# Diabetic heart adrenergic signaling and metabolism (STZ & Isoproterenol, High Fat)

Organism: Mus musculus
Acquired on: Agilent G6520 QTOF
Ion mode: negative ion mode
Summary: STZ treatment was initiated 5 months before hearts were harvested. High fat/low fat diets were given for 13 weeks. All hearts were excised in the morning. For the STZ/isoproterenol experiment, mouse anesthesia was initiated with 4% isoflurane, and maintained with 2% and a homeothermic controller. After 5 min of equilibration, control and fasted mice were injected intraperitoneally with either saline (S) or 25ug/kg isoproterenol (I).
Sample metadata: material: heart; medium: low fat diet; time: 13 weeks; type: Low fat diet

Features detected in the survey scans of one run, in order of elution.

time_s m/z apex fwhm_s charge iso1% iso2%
1769 889.235 8.9e2 8 - - -
1770 777.543 1.1e3 8 - - -
1770 407.148 8.1e2 33 - - -
1772 247.041 1.0e3 10 - - -
1773 900.550 2.6e3 96 - - -
1773 891.544 9.7e2 68 - - -
1773 430.965 8.4e2 78 - - -
1773 194.930 8.3e2 13 - - -
1775 259.917 8.5e2 59 - - -
1778 833.272 1.1e3 18 - - -
1779 779.474 2.3e3 168 - - -
1779 846.500 1.5e3 15 - - -
1781 227.198 8.9e2 11 - - -
1782 822.449 7.9e2 17 - - -
1785 825.533 1.4e3 61 - - -
1785 769.494 9.2e2 9 - - -
1786 329.280 2.5e3 65 1 36 -
1786 146.025 1.2e3 17 - - -
1786 872.541 1.1e3 17 - - -
1786 247.042 1.0e3 52 - - -
1786 275.103 8.0e2 9 - - -
1787 389.301 1.5e3 66 - - -
1788 227.196 1.1e3 39 - - -
1788 822.554 8.0e2 19 - - -
1789 846.510 1.5e3 10 - - -
1789 391.282 9.6e2 53 - - -
1789 850.530 8.7e2 69 - - -
1791 777.533 1.2e3 19 - - -
1792 784.474 1.1e3 81 - - -
1793 901.551 9.6e2 70 - - -
1794 263.001 9.3e2 13 - - -
1795 778.528 8.5e2 17 - - -
1797 769.498 8.1e2 23 - - -
1799 422.220 8.9e2 38 - - -
1800 896.575 3.6e3 217 - - -
1800 253.211 8.7e2 30 - - -
1801 834.530 1.3e3 20 - - -
1802 824.528 2.0e3 60 - - -
1802 711.925 7.9e2 95 - - -
1803 312.904 8.1e2 31 - - -
1806 802.530 1.0e3 21 - - -
1807 752.525 8.2e2 9 - - -
1808 847.515 8.9e2 8 - - -
1811 120.035 1.1e3 51 - - -
1811 777.520 1.1e3 19 - - -
1812 778.536 7.9e2 5 - - -
1813 866.558 1.3e3 186 - - -
1813 465.122 1.2e3 9 - - -
1814 897.580 1.3e3 98 - - -
1814 644.491 1.3e3 80 - - -
1814 630.533 8.8e2 25 - - -
1814 380.970 8.2e2 20 - - -
1817 862.527 1.1e3 8 - - -
1817 780.483 9.6e2 56 - - -
1818 233.040 8.0e2 13 - - -
1819 327.226 1.3e3 221 1 24 -
1819 519.100 1.2e3 81 - - -
1819 889.233 8.6e2 61 - - -
1819 802.531 8.4e2 16 - - -
1819 479.167 8.2e2 40 - - -
1820 791.538 2.2e3 93 - - -
1820 834.538 9.7e2 27 - - -
1820 863.534 8.4e2 10 - - -
1821 784.476 9.2e2 31 - - -
1822 732.516 8.2e2 10 - - -
1823 913.563 3.8e3 55 - - -
1823 915.570 8.5e2 48 - - -
1825 407.150 1.0e3 76 - - -
1825 257.921 8.5e2 10 - - -
1825 263.002 8.0e2 6 - - -
1825 822.539 1.2e3 25 - - -
1825 772.515 8.5e2 22 - - -
1826 465.113 1.3e3 9 - - -
1826 845.542 1.2e3 14 - - -
1826 285.093 1.1e3 96 - - -
1826 770.512 8.1e2 40 - - -
1827 208.066 8.9e2 52 - - -
1828 914.566 2.4e3 56 - - -
1828 745.501 9.7e2 41 - - -
1829 430.968 7.9e2 15 - - -
1830 862.525 9.3e2 5 - - -
1830 875.548 8.5e2 52 - - -
1831 840.550 8.4e2 36 1 46 -
1836 862.538 1.1e3 141 - - -
1842 995.991 1.4e3 177 1 27 -
1842 316.875 8.9e2 21 - - -
1843 813.531 2.9e3 65 - - -
1843 227.196 1.0e3 62 - - -
1845 282.249 9.8e2 8 - - -
1846 808.561 9.0e2 17 - - -
1846 780.483 8.9e2 36 - - -
1846 380.967 8.4e2 87 - - -
1848 810.497 9.0e2 17 - - -
1848 601.221 8.4e2 70 - - -
1850 208.068 9.1e2 21 - - -
1851 791.533 1.7e3 13 - - -
1854 777.533 1.4e3 60 - - -
1854 815.531 8.4e2 16 - - -
1855 802.536 8.1e2 17 - - -
1856 465.120 1.3e3 27 - - -
1856 834.526 8.7e2 18 - - -
1857 814.526 1.7e3 105 - - -
1857 336.892 8.4e2 17 - - -
1859 275.101 9.8e2 74 - - -
1859 775.518 8.8e2 17 - - -
1860 232.996 8.0e2 8 - - -
1865 670.544 9.9e2 12 - - -
1866 259.917 8.0e2 28 - - -
1868 733.510 9.4e2 16 - - -
1871 670.553 9.5e2 11 - - -
1872 777.537 1.4e3 87 - - -
1874 233.040 1.1e3 8 - - -
1875 809.571 9.6e2 5 - - -
1876 732.502 1.8e3 49 - - -
1877 751.529 2.7e3 193 1 35 -
1877 779.485 9.5e2 10 - - -
1877 177.038 8.0e2 82 - - -
1877 325.024 8.0e2 45 - - -
1878 247.041 1.2e3 14 - - -
1879 391.280 9.2e2 24 - - -
1880 465.119 1.4e3 95 - - -
1880 823.557 8.5e2 12 - - -
1880 227.196 8.2e2 52 - - -
1883 866.551 1.1e3 13 - - -
1883 275.100 9.0e2 45 - - -
1884 733.504 8.3e2 8 - - -
1885 728.510 1.4e3 178 - - -
1885 285.093 1.4e3 45 - - -
1886 208.066 1.0e3 113 - - -
1887 770.520 1.4e3 40 - - -
1887 775.518 9.9e2 26 - - -
1889 695.449 1.3e3 168 - - -
1889 809.565 1.2e3 30 - - -
1889 701.494 1.1e3 71 - - -
1889 778.536 1.1e3 80 - - -
1890 1025.341 1.3e3 86 - - -
1890 380.969 8.1e2 39 - - -
1891 670.540 8.8e2 16 - - -
1891 779.490 8.0e2 6 - - -
1892 793.548 3.9e3 194 - - -
1892 733.504 1.0e3 32 1 41 -
1893 823.548 9.2e2 11 1 52 -
1894 327.228 8.5e2 9 - - -
1894 259.914 8.2e2 10 - - -
1895 247.043 1.1e3 22 - - -
1896 745.525 8.9e2 14 - - -
1897 637.198 8.4e2 12 - - -
1898 732.500 2.0e3 49 - - -
1898 725.494 1.1e3 48 - - -
1899 673.467 3.6e3 158 - - -
1899 1023.340 1.4e3 79 1 88 -
1899 253.211 1.2e3 57 - - -
1901 519.098 9.4e2 73 1 40 -
1902 674.471 1.7e3 149 - - -
1902 289.050 1.2e3 19 - - -
1903 770.523 1.4e3 92 1 45 -
1903 711.925 8.6e2 125 - - -
1904 479.166 8.9e2 64 - - -
1905 832.552 7.9e2 29 - - -
1906 995.985 1.0e3 16 - - -
1906 233.036 8.5e2 8 - - -
1907 839.545 2.6e3 80 - - -
1907 759.554 2.2e3 151 - - -
1907 257.920 9.7e2 13 - - -
1907 670.557 9.1e2 11 - - -
1909 289.054 8.4e2 15 - - -
1910 211.074 1.6e3 72 - - -
1910 331.257 1.1e3 8 - - -
1910 866.549 8.5e2 47 - - -
1911 755.472 1.1e3 60 - - -
1912 700.489 3.1e3 187 - - -
1914 1026.338 9.0e2 37 1 47 -
1914 233.038 8.9e2 62 - - -
1915 758.553 3.8e3 166 - - -
1915 895.584 1.9e3 14 - - -
1915 769.521 1.8e3 156 - - -
1916 407.148 1.2e3 71 - - -
1916 232.996 9.5e2 52 - - -
1916 637.192 9.2e2 62 - - -
1917 745.509 9.2e2 12 - - -
1917 854.549 8.2e2 15 - - -
1917 675.471 8.0e2 20 - - -
1917 670.553 7.8e2 4 - - -
1918 784.565 7.9e2 67 - - -
1919 725.491 1.0e3 7 - - -
1920 146.024 1.1e3 32 - - -
1920 733.500 1.0e3 30 - - -
1920 873.564 8.2e2 91 - - -
1921 636.199 8.9e2 113 - - -
1922 768.520 3.3e3 148 - - -
1922 257.918 8.9e2 47 - - -
1923 840.554 2.3e3 171 - - -
1923 232.917 1.0e3 54 - - -
1923 120.035 8.8e2 98 - - -
1925 791.522 1.1e3 14 - - -
1926 248.969 1.3e3 30 - - -
1926 958.220 8.9e2 6 - - -
1927 744.539 1.8e3 178 - - -
1930 873.578 8.2e2 15 - - -
1932 745.495 9.5e2 5 - - -
